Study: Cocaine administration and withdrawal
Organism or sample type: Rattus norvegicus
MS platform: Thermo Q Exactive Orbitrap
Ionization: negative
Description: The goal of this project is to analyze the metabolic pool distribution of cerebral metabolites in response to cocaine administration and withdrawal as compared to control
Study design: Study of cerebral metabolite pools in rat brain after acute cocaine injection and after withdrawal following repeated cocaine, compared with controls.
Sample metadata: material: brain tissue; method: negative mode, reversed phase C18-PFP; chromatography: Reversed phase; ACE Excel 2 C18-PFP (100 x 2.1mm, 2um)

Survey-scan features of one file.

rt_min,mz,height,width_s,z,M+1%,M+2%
0.55,237.1,7.2e3,2,-,-,-
0.55,422.1,6.9e3,2,-,-,-
0.55,404.2,5.7e3,2,1,42,-
0.56,205.0,3.0e4,2,1,15,6
0.56,191.0,9.1e3,2,-,-,-
0.56,579.1,1.2e4,3,1,20,-
0.56,283.1,8.3e3,2,-,-,-
0.57,303.2,1.4e4,2,-,-,-
0.59,519.0,2.1e4,4,-,-,-
0.59,231.0,1.8e4,3,-,-,-
0.59,153.0,8.2e3,3,-,-,-
0.59,85.1,3.5e4,2,-,-,-
0.59,562.4,3.3e4,2,-,-,-
0.59,560.0,1.7e4,2,-,-,-
0.59,514.7,1.7e4,2,-,-,-
0.59,490.8,1.1e4,2,-,-,-
0.59,636.6,9.3e3,2,-,-,-
0.59,447.8,8.0e3,1,-,-,-
0.60,319.1,3.1e4,3,-,-,-
0.60,586.5,2.3e4,1,-,-,-
0.60,326.9,2.2e4,2,-,-,-
0.60,461.0,2.0e4,2,-,-,-
0.60,294.9,2.0e4,2,-,-,-
0.60,417.0,1.8e4,2,1,13,-
0.60,569.6,1.6e4,2,-,-,-
0.60,440.1,1.5e4,2,-,-,-
0.60,392.7,1.3e4,2,-,-,-
0.60,660.6,1.2e4,1,-,-,-
0.60,552.9,1.1e4,3,-,-,-
0.60,552.3,9.4e3,2,-,-,-
0.60,424.3,8.8e3,3,-,-,-
0.60,498.5,8.8e3,3,-,-,-
0.60,359.0,8.3e3,3,-,-,-
0.60,229.0,2.0e4,3,-,-,-
0.60,424.8,1.6e4,3,-,-,-
0.60,199.2,1.1e4,3,-,-,-
0.60,667.4,7.5e3,1,-,-,-
0.61,144.2,2.2e4,2,-,-,-
0.61,573.6,2.1e4,2,-,-,-
0.61,484.8,1.8e4,3,-,-,-
0.61,605.8,1.7e4,2,-,-,-
0.61,634.0,1.4e4,2,-,-,-
0.61,190.1,1.2e4,2,-,-,-
0.61,446.8,9.8e3,2,-,-,-
0.61,754.7,9.8e3,2,-,-,-
0.61,767.6,9.3e3,2,-,-,-
0.61,720.8,7.6e3,1,1,40,-
0.61,832.8,6.9e3,2,-,-,-
0.61,746.6,6.7e3,2,-,-,-
0.61,692.6,5.8e3,2,-,-,-
0.62,475.9,3.5e4,2,-,-,-
0.62,230.0,3.0e4,2,-,-,-
0.62,241.1,2.4e4,2,-,-,-
0.62,157.1,2.3e4,2,-,-,-
0.62,339.1,1.8e4,4,-,-,-
0.62,614.0,1.5e4,7,-,-,-
0.62,260.1,1.5e4,4,-,-,-
0.62,254.1,1.3e4,2,-,-,-
0.62,113.0,1.2e4,2,-,-,-
0.62,591.2,1.1e4,3,-,-,-
0.62,590.0,7.9e3,3,-,-,-
0.62,265.1,7.8e3,2,-,-,-
0.62,852.6,6.8e3,2,-,-,-
0.62,756.9,6.7e3,3,-,-,-
0.62,766.0,5.9e3,2,-,-,-
0.62,193.0,3.6e4,2,-,-,-
0.62,329.0,3.6e4,5,-,-,-
0.62,469.8,2.8e4,2,-,-,-
0.62,592.0,2.6e4,6,-,-,-
0.62,622.9,2.5e4,2,-,-,-
0.62,369.2,1.9e4,2,-,-,-
0.62,516.0,1.7e4,3,-,-,-
0.62,281.1,9.9e3,2,-,-,-
0.62,656.8,9.9e3,3,-,-,-
0.62,234.1,8.9e3,2,-,-,-
0.63,391.9,3.3e4,5,-,-,-
0.63,257.3,3.0e4,2,-,-,-
0.63,159.0,2.8e4,2,-,-,-
0.63,207.0,2.5e4,4,-,-,-
0.64,479.9,2.5e4,4,-,-,-
0.64,364.1,2.4e4,4,-,-,-
0.64,502.1,1.6e4,3,-,-,-
0.64,253.1,1.5e4,5,-,-,-
0.64,331.1,1.4e4,1,-,-,-
0.64,198.0,1.2e4,2,-,-,-
0.64,429.3,3.4e4,3,-,-,-
0.64,292.1,2.9e4,3,-,-,-
0.64,217.0,2.7e4,5,-,-,-
0.64,249.1,1.9e4,2,-,-,-
0.64,282.0,1.5e4,1,-,-,-
0.64,206.0,1.3e4,1,-,-,-
0.65,382.5,3.6e4,2,-,-,-
0.65,847.7,3.5e4,2,1,51,-
0.65,329.9,3.2e4,3,-,-,-
0.65,183.0,3.2e4,4,-,-,-
0.65,271.1,3.1e4,3,-,-,-
0.65,560.8,3.0e4,4,-,-,-
0.65,432.8,2.8e4,4,-,-,-
0.65,320.0,2.7e4,4,-,-,-
0.65,205.0,2.7e4,3,-,-,-
0.65,784.8,2.7e4,3,-,-,-
0.65,377.0,2.6e4,2,-,-,-
0.65,628.2,2.6e4,3,-,-,-
0.65,452.0,2.6e4,1,-,-,-
0.65,859.9,2.4e4,2,-,-,-
0.65,266.1,2.4e4,4,-,-,-
0.65,595.9,2.2e4,4,-,-,-
0.65,844.0,2.2e4,2,1,54,-
0.65,529.0,2.1e4,4,-,-,-
0.65,600.9,2.1e4,3,-,-,-
0.65,867.8,2.1e4,3,-,-,-
0.65,758.9,1.9e4,4,-,-,-
0.65,569.8,1.9e4,3,-,-,-
0.65,575.9,1.9e4,2,-,-,-
0.65,295.0,1.8e4,4,-,-,-
0.65,936.7,1.8e4,4,-,-,-
0.65,734.8,1.8e4,2,-,-,-
0.65,582.0,1.7e4,2,-,-,-
0.65,665.7,1.6e4,4,-,-,-
0.65,941.6,1.6e4,4,-,-,-
0.65,531.9,1.6e4,4,-,-,-
0.65,669.7,1.6e4,2,-,-,-
0.65,532.8,1.6e4,3,-,-,-
0.65,791.8,1.6e4,3,-,-,-
0.65,655.8,1.5e4,3,-,-,-
0.65,804.7,1.3e4,4,-,-,-
0.66,272.0,3.6e4,2,-,-,-
0.66,831.3,3.2e4,3,-,-,-
0.66,473.8,3.1e4,4,-,-,-
0.66,457.8,3.1e4,2,-,-,-
0.66,598.8,3.1e4,3,1,59,-
0.66,409.1,3.0e4,3,-,-,-
0.66,273.0,2.9e4,3,-,-,-
0.66,419.8,2.8e4,2,-,-,-
0.66,472.7,2.8e4,2,-,-,-
0.66,445.2,2.8e4,2,-,-,-
0.66,833.7,2.8e4,2,-,-,-
0.66,995.5,2.7e4,2,-,-,-
0.66,451.0,2.6e4,2,-,-,-
0.66,710.8,2.6e4,3,-,-,-
0.66,563.9,2.6e4,1,-,-,-
0.66,423.0,2.6e4,3,-,-,-
0.66,649.9,2.6e4,3,-,-,-
0.66,884.6,2.6e4,2,-,-,-
0.66,464.9,2.6e4,3,-,-,-
0.66,619.8,2.5e4,3,-,-,-
0.66,602.8,2.5e4,4,-,-,-
0.66,172.0,2.5e4,3,-,-,-
0.66,202.0,2.4e4,2,-,-,-
0.66,499.8,2.4e4,4,-,-,-
0.66,643.8,2.4e4,5,-,-,-
0.66,445.9,2.4e4,4,-,-,-
0.66,727.8,2.4e4,2,1,70,-
0.66,535.8,2.4e4,2,-,-,-
0.66,688.7,2.3e4,2,1,47,-
0.66,630.0,2.2e4,5,-,-,-
0.66,663.8,2.2e4,3,-,-,-
0.66,200.2,2.2e4,2,-,-,-
0.66,617.9,2.1e4,4,-,-,-
0.66,883.3,2.0e4,3,-,-,-
0.66,533.8,2.0e4,1,-,-,-
0.66,652.6,2.0e4,4,-,-,-
0.66,498.8,2.0e4,3,-,-,-
0.66,503.9,2.0e4,4,-,-,-
0.66,608.0,2.0e4,4,-,-,-
0.66,542.9,1.9e4,4,-,-,-
0.66,740.6,1.9e4,3,-,-,-
0.66,745.8,1.9e4,3,-,-,-
0.66,671.8,1.8e4,4,-,-,-
0.66,579.0,1.8e4,4,-,-,-
0.66,699.9,1.8e4,3,-,-,-
0.66,559.9,1.8e4,4,-,-,-
0.66,541.9,1.7e4,5,-,-,-
0.66,601.8,1.7e4,3,-,-,-
0.66,356.1,1.7e4,3,-,-,-
0.66,952.6,1.7e4,3,-,-,-
0.66,723.8,1.7e4,4,-,-,-
0.66,527.0,1.7e4,5,-,-,-
0.66,566.0,1.6e4,4,-,-,-
0.66,558.7,1.6e4,4,-,-,-
0.66,609.2,1.6e4,4,-,-,-
0.66,741.7,1.6e4,5,1,76,-
0.66,709.7,1.6e4,2,-,-,-
0.66,492.9,1.5e4,4,-,-,-
0.66,749.8,1.5e4,3,-,-,-
0.66,486.1,1.4e4,5,-,-,-
0.66,380.0,1.4e4,5,-,-,-
0.66,951.1,1.3e4,3,-,-,-
0.66,572.1,1.2e4,2,-,-,-
0.66,731.9,1.2e4,5,-,-,-
0.66,288.0,3.4e4,2,-,-,-
0.66,351.9,3.1e4,2,-,-,-
0.66,873.0,3.0e4,2,1,81,-
0.66,738.7,3.0e4,3,-,-,-
0.66,420.9,2.9e4,3,-,-,-
0.66,320.9,2.9e4,2,-,-,-
0.66,416.0,2.9e4,2,-,-,-
0.66,787.0,2.9e4,3,-,-,-
0.66,779.9,2.8e4,3,-,-,-
0.66,486.9,2.8e4,3,-,-,-
0.66,641.9,2.7e4,2,-,-,-
0.66,625.8,2.7e4,3,-,-,-
0.66,448.8,2.7e4,4,-,-,-
0.66,645.1,2.7e4,3,-,-,-
0.66,434.9,2.7e4,4,-,-,-
0.66,690.7,2.6e4,4,1,40,-
0.66,400.0,2.6e4,4,-,-,-
0.66,414.9,2.6e4,3,-,-,-
0.66,638.7,2.6e4,3,-,-,-
0.66,924.8,2.6e4,2,-,-,-
0.66,416.9,2.5e4,3,-,-,-
0.66,230.1,2.4e4,4,-,-,-
0.66,576.8,2.4e4,3,-,-,-
0.66,510.9,2.4e4,2,-,-,-
0.66,978.9,2.4e4,2,-,-,-
0.66,715.8,2.4e4,4,-,-,-
0.66,862.2,2.3e4,4,-,-,-
0.66,714.9,2.3e4,2,-,-,-
0.66,616.8,2.3e4,4,-,-,-
0.66,458.9,2.3e4,3,-,-,-
0.66,856.3,2.3e4,3,-,-,-
0.66,678.7,2.2e4,3,-,-,-
0.66,793.7,2.2e4,3,-,-,-
0.66,662.8,2.2e4,3,-,-,-
0.66,963.9,2.2e4,3,-,-,-
0.66,508.0,2.1e4,3,-,-,-
0.66,838.1,2.1e4,3,-,-,-
0.66,423.8,2.1e4,2,-,-,-
0.66,455.8,2.1e4,4,-,-,-
0.66,915.0,2.1e4,3,-,-,-
0.66,418.0,2.1e4,4,-,-,-
0.66,819.7,2.1e4,2,1,81,-
0.66,826.8,2.1e4,5,-,-,-
0.66,163.1,2.1e4,4,-,-,-
0.66,998.7,2.1e4,3,-,-,-
0.66,459.9,2.0e4,4,-,-,-
0.66,517.8,2.0e4,3,-,-,-
0.66,586.8,2.0e4,4,-,-,-
0.66,500.8,2.0e4,4,-,-,-
0.66,487.9,2.0e4,3,-,-,-
0.66,582.9,2.0e4,4,-,-,-
0.66,657.8,2.0e4,5,-,-,-
0.66,850.1,1.9e4,3,-,-,-
0.66,550.6,1.9e4,3,-,-,-
0.66,456.6,1.9e4,2,-,-,-
0.66,522.9,1.9e4,3,-,-,-
0.66,476.9,1.9e4,3,-,-,-
0.66,993.7,1.9e4,2,-,-,-
0.66,748.7,1.9e4,4,-,-,-
0.66,948.9,1.8e4,4,-,-,-
0.66,718.9,1.8e4,2,1,63,-
0.66,869.5,1.8e4,2,-,-,-
0.66,537.0,1.8e4,3,-,-,-
0.66,494.0,1.8e4,3,-,-,-
0.66,469.0,1.8e4,4,-,-,-
0.66,484.0,1.8e4,4,-,-,-
0.66,913.6,1.8e4,2,-,-,-
0.66,497.9,1.8e4,4,-,-,-
0.66,405.8,1.7e4,2,-,-,-
0.66,460.8,1.7e4,4,-,-,-
0.66,638.0,1.7e4,3,-,-,-
0.66,534.9,1.7e4,3,-,-,-
0.66,546.1,1.6e4,4,-,-,-
0.66,647.0,1.6e4,4,-,-,-
0.66,580.9,1.6e4,3,-,-,-
0.66,530.9,1.5e4,4,-,-,-
0.66,463.9,1.5e4,4,-,-,-
0.66,693.5,1.5e4,2,-,-,-
0.66,957.0,1.5e4,3,1,84,-
0.66,744.7,1.5e4,3,-,-,-
0.66,591.6,1.4e4,3,-,-,-
0.66,491.9,1.4e4,4,-,-,-
0.66,144.0,1.4e4,4,-,-,-
0.66,213.1,1.3e4,2,-,-,-
0.66,636.9,1.2e4,4,-,-,-
0.66,824.8,1.0e4,4,-,-,-
0.67,466.8,3.5e4,3,-,-,-
0.67,435.7,3.4e4,3,-,-,-
0.67,323.9,3.3e4,2,-,-,-
0.67,431.9,3.3e4,3,-,-,-
0.67,474.9,3.0e4,3,-,-,-
0.67,906.6,3.0e4,4,-,-,-
0.67,828.8,3.0e4,2,1,71,-
0.67,520.0,2.8e4,4,-,-,-
0.67,921.8,2.8e4,2,-,-,-
0.67,854.2,2.7e4,3,1,71,-
0.67,556.9,2.7e4,2,-,-,-
0.67,750.7,2.7e4,2,1,77,-
0.67,793.1,2.6e4,3,-,-,-
0.67,736.9,2.6e4,2,-,-,-
0.67,482.7,2.6e4,3,-,-,-
0.67,803.6,2.6e4,4,-,-,-
0.67,711.8,2.5e4,4,-,-,-
0.67,863.6,2.4e4,4,1,70,-
0.67,698.9,2.4e4,3,-,-,-
0.67,406.9,2.4e4,4,-,-,-
0.67,557.8,2.4e4,3,-,-,-
0.67,814.7,2.3e4,2,-,-,-
0.67,900.9,2.3e4,4,-,-,-
0.67,925.5,2.2e4,3,-,-,-
0.67,973.1,2.2e4,4,-,-,-
0.67,203.0,2.2e4,2,-,-,-
0.67,312.1,2.1e4,3,-,-,-
0.67,296.0,2.1e4,4,-,-,-
0.67,597.9,2.1e4,3,-,-,-
0.67,892.6,2.1e4,2,-,-,-
0.67,630.9,2.1e4,4,-,-,-
0.67,724.7,2.1e4,3,-,-,-
0.67,776.1,2.1e4,4,-,-,-
0.67,852.3,2.0e4,2,-,-,-
0.67,838.7,2.0e4,3,-,-,-
0.67,495.0,2.0e4,4,-,-,-
0.67,274.1,2.0e4,4,-,-,-
0.67,470.9,2.0e4,4,-,-,-
0.67,462.9,2.0e4,3,-,-,-
0.67,549.9,1.9e4,4,-,-,-
0.67,929.3,1.8e4,4,-,-,-
0.67,813.4,1.8e4,3,-,-,-
0.67,501.7,1.8e4,4,-,-,-
0.67,393.1,1.8e4,4,-,-,-
0.67,585.1,1.8e4,4,-,-,-
0.67,753.0,1.7e4,3,-,-,-
0.67,433.9,1.7e4,6,-,-,-
0.67,677.9,1.7e4,6,-,-,-
0.67,771.7,1.7e4,4,-,-,-
0.67,653.9,1.7e4,4,-,-,-
0.67,701.0,1.7e4,4,-,-,-
0.67,321.1,1.6e4,5,-,-,-
0.67,673.8,1.4e4,3,-,-,-
0.67,583.9,1.4e4,4,-,-,-
0.67,929.8,1.2e4,2,-,-,-
0.67,736.0,1.1e4,5,-,-,-
0.68,285.1,3.6e4,2,-,-,-
0.68,410.1,2.9e4,3,-,-,-
0.68,370.9,2.9e4,4,-,-,-
0.68,442.0,2.9e4,3,-,-,-
0.68,909.6,2.7e4,4,-,-,-
0.68,702.8,2.6e4,3,-,-,-
0.68,698.2,2.5e4,2,-,-,-
0.68,328.0,2.5e4,2,-,-,-
0.68,925.9,2.5e4,3,-,-,-
0.68,302.9,2.4e4,3,-,-,-
0.68,414.0,2.4e4,5,-,-,-
0.68,604.0,2.3e4,2,-,-,-
0.68,930.7,2.2e4,4,-,-,-
0.68,894.9,2.2e4,3,1,75,-
0.68,990.0,2.2e4,2,-,-,-
0.68,439.0,2.2e4,4,-,-,-
0.68,565.0,2.0e4,6,-,-,-
0.68,712.9,2.0e4,3,-,-,-
0.68,882.0,1.9e4,2,-,-,-
0.68,490.9,1.9e4,2,-,-,-
0.68,223.0,1.9e4,4,-,-,-
0.68,914.0,1.8e4,5,-,-,-
0.68,239.0,1.8e4,3,-,-,-
0.68,432.9,1.7e4,6,-,-,-
0.68,776.8,1.7e4,4,-,-,-
0.68,525.9,1.7e4,5,-,-,-
0.68,479.0,1.6e4,4,-,-,-
0.68,545.0,1.6e4,3,-,-,-
0.68,640.9,1.6e4,4,-,-,-
0.68,764.7,1.5e4,4,-,-,-
0.68,734.1,1.5e4,3,-,-,-
0.68,577.9,1.5e4,4,-,-,-
0.68,669.2,1.5e4,4,-,-,-
0.68,148.2,1.4e4,2,-,-,-
0.68,594.0,1.2e4,2,-,-,-
0.68,443.0,3.6e4,3,-,-,-
0.68,219.0,2.7e4,4,-,-,-
0.68,302.1,2.5e4,7,-,-,-
0.68,629.1,2.0e4,2,-,-,-
0.68,876.8,1.9e4,1,-,-,-
0.68,768.3,1.8e4,2,-,-,-
0.68,976.8,1.8e4,3,-,-,-
0.68,817.8,1.5e4,5,-,-,-
0.68,528.0,1.5e4,4,-,-,-
0.68,240.0,1.2e4,4,-,-,-
0.69,231.1,3.6e4,4,-,-,-
0.69,437.0,3.5e4,4,-,-,-
0.69,130.1,3.4e4,3,-,-,-
0.69,102.0,3.0e4,2,-,-,-
0.69,211.1,2.8e4,4,-,-,-
0.69,116.1,2.2e4,2,-,-,-
0.69,363.0,2.1e4,5,-,-,-
0.69,281.1,2.1e4,2,-,-,-
0.69,387.3,2.1e4,2,-,-,-
0.69,362.0,1.9e4,4,-,-,-
0.69,383.0,1.8e4,1,-,-,-
0.69,568.1,1.7e4,5,-,-,-
0.69,209.1,1.6e4,3,-,-,-
0.69,431.1,1.6e4,2,-,-,-
0.69,406.2,1.6e4,1,-,-,-
0.69,392.2,1.4e4,3,-,-,-
0.69,199.1,1.3e4,5,-,-,-
0.69,555.9,1.2e4,3,-,-,-
0.69,177.1,1.2e4,3,-,-,-
0.69,255.2,1.0e4,2,-,-,-
0.70,277.2,2.7e4,2,-,-,-
0.70,391.0,2.7e4,2,-,-,-
0.70,228.1,2.4e4,4,-,-,-
